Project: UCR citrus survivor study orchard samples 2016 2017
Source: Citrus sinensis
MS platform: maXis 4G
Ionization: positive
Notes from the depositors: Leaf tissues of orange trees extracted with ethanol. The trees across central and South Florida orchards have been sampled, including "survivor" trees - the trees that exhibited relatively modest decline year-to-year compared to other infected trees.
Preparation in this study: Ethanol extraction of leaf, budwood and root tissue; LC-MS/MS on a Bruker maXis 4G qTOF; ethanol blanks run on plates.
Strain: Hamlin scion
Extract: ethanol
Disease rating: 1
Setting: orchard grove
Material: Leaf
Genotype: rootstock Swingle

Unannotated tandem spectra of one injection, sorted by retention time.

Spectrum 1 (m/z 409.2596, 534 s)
409.257  999,
248.949  300,
371.880  233,
241.219  219,
348.915  200,
336.880  162,
398.888  162,
392.069  152,
232.943  147,
398.457  147,
326.681  138,
349.159  138,
276.919  133,
327.877  133

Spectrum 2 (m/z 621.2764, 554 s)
621.273  999,
547.239  106,
519.230  71,
446.199  58,
448.235  54,
475.212  53,
593.287  48,
578.279  44,
521.254  40,
531.227  40,
389.825  39,
520.247  39,
522.262  38,
403.192  37

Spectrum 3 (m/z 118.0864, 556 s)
118.085  999,
86.980  89

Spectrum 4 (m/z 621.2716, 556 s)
621.270  999,
594.271  116,
433.209  113,
593.278  75,
521.260  74,
547.239  74,
548.249  55,
476.223  48,
419.240  45,
495.284  42,
505.168  42,
477.226  41,
287.120  40,
448.222  40

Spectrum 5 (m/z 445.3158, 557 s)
241.218  999,
403.189  409,
242.221  179,
335.123  143,
404.190  94,
427.313  89,
183.180  70,
334.135  48,
149.071  45,
237.101  42,
336.129  41,
395.996  36,
437.887  36,
187.083  35

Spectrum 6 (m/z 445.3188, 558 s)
241.218  999,
403.192  500,
335.127  203,
404.197  180,
242.223  174,
427.305  144,
334.119  117,
241.186  93,
245.146  72,
101.059  62,
187.093  59,
259.229  56,
183.002  43,
83.087  41

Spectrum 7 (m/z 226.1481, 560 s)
212.138  999,
149.014  616,
131.003  438,
194.125  322,
167.024  298,
219.083  222,
203.127  202,
95.084  171,
174.950  157,
175.042  154,
201.093  130,
215.148  130,
123.124  123,
172.032  116

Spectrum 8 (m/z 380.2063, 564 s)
380.206  999,
299.116  234,
281.111  91,
335.265  82,
335.912  67,
300.118  65,
313.144  61,
325.881  61,
144.115  60,
97.026  58,
281.060  58,
297.113  58,
263.096  56,
376.363  56

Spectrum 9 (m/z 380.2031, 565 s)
380.206  999,
299.118  448,
281.108  114,
300.112  69,
335.188  69,
229.091  68,
329.197  56,
313.141  54,
338.891  54,
222.079  52,
225.078  52,
291.899  52,
97.104  51,
281.172  47

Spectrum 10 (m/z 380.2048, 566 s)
380.204  999,
299.113  261,
313.144  129,
317.181  120,
300.118  101,
281.103  98,
335.185  92,
335.258  76,
257.081  74,
329.162  64,
281.179  55,
181.065  52,
281.077  50,
308.905  50

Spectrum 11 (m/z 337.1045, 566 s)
337.105  999,
248.984  135,
325.019  131,
292.909  100,
312.086  93,
185.838  90,
243.229  90,
331.205  90,
314.889  86,
92.941  80,
315.075  76,
147.119  69,
226.061  69,
322.399  69

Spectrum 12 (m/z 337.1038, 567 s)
301.221  999,
308.909  837,
276.913  814,
317.914  814,
239.195  720,
335.247  720,
282.917  651,
293.915  628,
99.082  581,
105.073  581,
231.891  488,
145.096  465,
329.885  465,
310.916  418

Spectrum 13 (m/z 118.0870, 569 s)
118.085  999,
115.016  127

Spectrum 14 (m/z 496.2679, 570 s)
487.763  999,
487.259  846,
333.172  226,
488.788  196,
335.182  180,
135.116  165,
496.270  150,
488.265  125,
348.173  117,
97.029  109,
277.216  104,
315.167  97,
341.764  97,
474.223  97

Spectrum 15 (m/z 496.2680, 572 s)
487.264  999,
487.767  452,
335.186  388,
488.269  300,
496.270  250,
349.161  223,
317.183  202,
267.108  180,
348.159  162,
454.232  162,
479.392  159,
487.205  147,
296.088  137,
313.135  134

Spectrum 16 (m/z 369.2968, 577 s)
369.301  999,
259.916  140,
367.722  108,
348.084  92,
327.172  86,
367.360  86,
228.930  84,
252.138  84,
316.921  78,
339.378  78,
271.075  73,
114.059  70,
327.889  67,
185.016  62

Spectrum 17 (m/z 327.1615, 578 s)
327.163  999,
271.100  498,
285.107  245,
315.092  245,
211.078  185,
246.097  180,
281.089  177,
311.131  177,
297.108  152,
239.068  144,
164.061  140,
157.066  132,
253.082  116,
307.057  116

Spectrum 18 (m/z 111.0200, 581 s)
106.015  999,
97.010  663,
111.021  579,
97.029  571,
87.003  504,
99.013  504,
109.020  445,
88.023  428,
102.035  227,
96.012  218,
107.011  201,
100.011  151

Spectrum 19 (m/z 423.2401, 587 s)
423.245  999,
317.184  480,
287.113  433,
177.167  385,
335.183  315,
385.197  283,
342.180  275,
196.092  260,
368.171  260,
284.125  252,
336.216  252,
369.747  252,
149.119  244,
326.830  236

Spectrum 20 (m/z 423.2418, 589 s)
423.243  999,
285.098  202,
81.070  187,
374.201  183,
382.200  161,
328.867  157,
335.211  157,
374.159  135,
336.169  131,
293.070  127,
273.104  123,
367.183  123,
130.998  120,
382.711  120

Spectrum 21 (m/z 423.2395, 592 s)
423.240  999,
382.212  342,
374.710  272,
374.202  267,
217.077  220,
285.094  220,
335.259  220,
287.112  174,
328.273  169,
370.849  169,
257.069  150,
336.161  150,
349.167  145,
191.042  141

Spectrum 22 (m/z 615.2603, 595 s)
539.243  999,
615.264  526,
540.246  326,
593.284  218,
594.279  126,
511.214  109,
571.217  96,
510.200  77,
524.208  71,
541.260  69,
572.208  69,
525.204  66,
432.237  58,
498.005  51

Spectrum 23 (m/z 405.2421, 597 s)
255.103  999,
269.117  873,
189.055  739,
243.100  433,
405.240  409,
121.110  299,
131.052  295,
191.061  165,
163.149  153,
270.119  153,
385.145  153,
232.212  145,
281.008  145,
366.394  145

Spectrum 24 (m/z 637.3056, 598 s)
637.307  999,
581.244  370,
337.024  197,
393.084  128,
582.251  102,
147.119  94,
338.030  62,
525.182  60,
239.055  56,
469.124  53,
163.016  46,
452.258  34,
394.097  32,
635.291  32

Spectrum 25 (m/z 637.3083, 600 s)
637.309  999,
581.243  515,
582.250  276,
337.025  229,
393.089  192,
525.192  150,
338.025  81,
553.826  62,
635.286  59,
284.734  55,
213.054  50,
336.970  47,
175.017  42,
575.266  42

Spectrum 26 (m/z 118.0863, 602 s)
118.086  999,
117.959  280,
117.029  81,
116.962  55

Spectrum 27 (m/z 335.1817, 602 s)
335.181  999,
241.221  500,
221.034  271,
331.208  247,
279.079  218,
172.034  213,
203.026  213,
289.204  184,
215.042  175,
245.142  175,
95.087  170,
244.056  155,
261.065  150,
332.218  150

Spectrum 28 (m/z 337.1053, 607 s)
337.108  999,
335.221  334,
331.216  197,
229.101  138,
265.196  138,
323.699  138,
205.044  134,
269.922  130,
331.279  126,
322.110  118,
295.189  98,
177.005  94,
306.877  94,
124.087  87

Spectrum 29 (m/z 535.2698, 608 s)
535.272  999,
447.217  137,
434.238  94,
507.266  94,
506.234  76,
433.201  72,
461.245  65,
435.257  56,
405.209  45,
419.213  41,
279.263  40,
434.188  35,
282.278  34,
449.230  33

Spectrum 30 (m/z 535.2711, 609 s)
535.270  999,
447.219  105,
435.256  74,
419.225  58,
448.220  54,
507.274  49,
506.231  38,
434.232  32,
461.231  31,
433.238  27,
436.264  25,
433.204  24,
420.236  19,
460.228  18
